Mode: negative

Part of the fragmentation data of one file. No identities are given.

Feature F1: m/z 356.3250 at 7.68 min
355.3217	100.00
356.3250	24.17

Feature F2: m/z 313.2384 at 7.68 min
311.1687	15.75
313.2384	100.00

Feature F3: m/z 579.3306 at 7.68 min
579.3305	100.00

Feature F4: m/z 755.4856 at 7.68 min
755.4866	100.00

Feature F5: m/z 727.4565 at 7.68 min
727.4565	100.00

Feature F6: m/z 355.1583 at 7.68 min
99.9258	13.58
115.9206	11.62
116.9285	24.18
309.3169	10.66
355.1591	100.00

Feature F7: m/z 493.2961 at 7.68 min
493.2960	100.00

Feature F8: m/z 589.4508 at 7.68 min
589.4509	100.00

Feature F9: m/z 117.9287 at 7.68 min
100.9260	15.11
101.9241	3.20
117.9285	100.00

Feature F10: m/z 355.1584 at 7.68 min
99.9256	20.90
116.9286	37.17
309.3167	47.87
337.3129	16.35
355.1595	100.00

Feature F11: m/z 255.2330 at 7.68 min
211.0513	1.64
255.2331	100.00

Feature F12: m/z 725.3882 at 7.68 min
725.3882	100.00

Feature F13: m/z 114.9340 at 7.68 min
113.9261	48.07
114.9340	100.00

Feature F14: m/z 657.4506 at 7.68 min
657.4505	100.00

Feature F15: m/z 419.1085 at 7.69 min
419.3142	100.00

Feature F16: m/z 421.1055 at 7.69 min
421.2805	100.00
421.3327	75.20

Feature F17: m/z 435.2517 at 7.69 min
409.2361	100.00
410.2393	18.35
411.2421	4.82
433.2358	31.10
435.2517	46.61

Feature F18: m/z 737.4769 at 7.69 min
737.4767	100.00

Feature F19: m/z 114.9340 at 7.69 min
97.9314	25.10
99.9259	6.43
114.9342	100.00

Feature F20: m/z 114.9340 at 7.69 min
97.9313	25.46
99.9258	9.47
114.9341	100.00

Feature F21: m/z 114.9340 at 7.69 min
97.9314	24.67
99.9259	7.30
114.9341	100.00

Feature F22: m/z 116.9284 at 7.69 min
99.9258	36.08
100.9258	1.35
116.9286	100.00

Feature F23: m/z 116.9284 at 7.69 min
99.9258	25.56
100.9258	1.36
116.9287	100.00

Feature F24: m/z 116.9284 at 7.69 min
99.9259	37.26
100.9261	2.55
116.9287	100.00

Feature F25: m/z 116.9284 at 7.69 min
99.9258	25.27
100.9259	1.71
116.9286	100.00

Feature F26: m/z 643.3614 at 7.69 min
643.3615	100.00

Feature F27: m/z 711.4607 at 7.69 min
711.4607	100.00

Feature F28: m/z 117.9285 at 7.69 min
100.9260	25.71
101.9240	4.63
117.9285	100.00

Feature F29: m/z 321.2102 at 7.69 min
96.9601	100.00
321.2104	77.69

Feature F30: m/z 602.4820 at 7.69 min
602.4822	100.00

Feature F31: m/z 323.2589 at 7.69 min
323.2590	100.00

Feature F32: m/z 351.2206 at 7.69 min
351.2202	100.00

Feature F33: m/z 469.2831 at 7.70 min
469.2829	100.00

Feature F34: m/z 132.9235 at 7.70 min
115.9209	100.00
132.9234	9.48

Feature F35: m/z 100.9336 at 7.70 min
99.9260	100.00
100.9260	32.30
100.9337	8.31
100.9677	2.37

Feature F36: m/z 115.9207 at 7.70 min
99.9259	19.76
115.9209	100.00

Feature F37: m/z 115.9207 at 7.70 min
99.9259	19.48
115.9208	100.00

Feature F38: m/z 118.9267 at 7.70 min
101.9240	24.52
118.9259	100.00

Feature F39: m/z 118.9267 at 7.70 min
101.9241	25.27
118.9260	100.00

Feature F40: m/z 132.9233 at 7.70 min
132.9233	100.00

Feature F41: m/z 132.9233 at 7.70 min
115.9209	100.00
132.9236	5.18

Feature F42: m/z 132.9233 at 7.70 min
115.9208	100.00
132.9233	5.23

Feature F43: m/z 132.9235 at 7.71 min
115.0038	2.69
115.9209	100.00
132.9236	10.01

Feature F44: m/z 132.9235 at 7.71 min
115.9208	100.00
132.9234	10.16

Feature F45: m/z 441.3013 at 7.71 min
85.0295	10.15
87.0088	16.26
353.3212	17.29
397.3115	100.00

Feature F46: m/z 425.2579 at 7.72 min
425.2581	100.00

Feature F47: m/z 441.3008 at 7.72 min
441.3009	100.00

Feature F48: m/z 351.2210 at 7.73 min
96.9602	12.57
351.2216	100.00

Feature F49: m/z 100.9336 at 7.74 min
98.9391	5.39
100.9336	100.00

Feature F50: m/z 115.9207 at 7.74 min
99.9259	17.63
115.9209	100.00

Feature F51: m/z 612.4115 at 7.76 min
57.0342	12.08
84.0454	100.00
255.2331	6.38
612.4119	94.14

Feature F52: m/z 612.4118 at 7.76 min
57.0343	3.60
84.0456	57.96
255.2333	5.81
612.4125	100.00

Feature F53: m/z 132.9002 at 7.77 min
132.9002	100.00

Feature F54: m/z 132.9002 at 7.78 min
115.9208	97.61
132.9003	100.00

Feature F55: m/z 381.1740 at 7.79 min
379.1794	5.84
381.1740	100.00

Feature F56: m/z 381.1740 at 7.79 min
96.9601	18.38
99.9258	16.03
115.9207	9.79
116.9285	24.33
381.1752	100.00

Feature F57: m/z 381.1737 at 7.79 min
99.9258	60.25
115.9207	34.40
116.9286	100.00
381.1742	92.04

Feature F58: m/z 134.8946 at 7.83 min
99.9259	7.03
117.9182	1.28
134.8948	100.00

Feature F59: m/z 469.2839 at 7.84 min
469.2838	100.00

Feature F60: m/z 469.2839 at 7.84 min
96.9602	15.64
469.2845	100.00

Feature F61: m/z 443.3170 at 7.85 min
399.3278	5.86
443.3173	100.00

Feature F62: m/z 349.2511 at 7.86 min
349.2511	100.00

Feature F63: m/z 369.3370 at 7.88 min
369.3371	100.00

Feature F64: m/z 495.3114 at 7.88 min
119.0867	19.18
451.3211	32.45
495.3158	100.00

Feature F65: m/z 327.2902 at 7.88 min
327.2902	100.00

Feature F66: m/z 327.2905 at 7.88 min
59.0135	37.33
327.2910	100.00

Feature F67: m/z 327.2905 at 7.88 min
281.2852	22.23
327.2911	100.00

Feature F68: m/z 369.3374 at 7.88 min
323.3327	2.22
369.3381	100.00

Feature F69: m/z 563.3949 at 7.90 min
563.3950	100.00

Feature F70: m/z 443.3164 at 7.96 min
443.3164	100.00

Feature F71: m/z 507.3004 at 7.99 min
507.3003	100.00

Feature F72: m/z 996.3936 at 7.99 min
248.8561	16.86
250.8538	13.64
996.3929	100.00

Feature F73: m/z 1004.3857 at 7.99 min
78.9189	34.67
80.9168	100.00
250.8536	11.32
252.8517	13.77
1004.3856	27.42

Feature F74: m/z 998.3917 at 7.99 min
766.5042	20.92
994.3951	12.87
996.3939	45.43
998.3917	100.00

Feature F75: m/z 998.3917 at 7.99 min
248.8559	11.68
250.8539	18.86
998.3914	100.00

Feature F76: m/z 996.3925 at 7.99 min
248.8559	100.00
250.8536	82.03
996.3898	68.36

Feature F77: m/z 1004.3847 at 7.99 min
78.9187	31.49
80.9166	100.00

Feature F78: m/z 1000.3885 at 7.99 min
78.9187	100.00
80.9167	96.78
250.8535	11.81

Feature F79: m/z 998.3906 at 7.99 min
248.8557	69.29
250.8537	100.00
252.8513	21.50
998.3910	71.34

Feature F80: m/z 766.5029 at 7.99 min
766.5029	100.00

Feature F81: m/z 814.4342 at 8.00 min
812.4406	4.63
814.4344	100.00

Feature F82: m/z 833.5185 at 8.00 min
833.5187	100.00

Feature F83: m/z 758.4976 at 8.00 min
758.4977	100.00

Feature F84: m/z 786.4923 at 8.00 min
786.4924	100.00

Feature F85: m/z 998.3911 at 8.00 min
248.8559	10.94
250.8538	14.67
252.8521	2.94
998.3914	100.00

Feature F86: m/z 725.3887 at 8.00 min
725.3887	100.00

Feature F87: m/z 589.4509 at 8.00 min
589.4508	100.00

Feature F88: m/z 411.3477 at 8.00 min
349.3476	23.16
411.3480	100.00

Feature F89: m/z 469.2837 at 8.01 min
96.9602	13.06
469.2842	100.00

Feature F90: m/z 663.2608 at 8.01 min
663.2608	100.00

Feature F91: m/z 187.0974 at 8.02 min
125.0972	100.00
187.0977	56.40
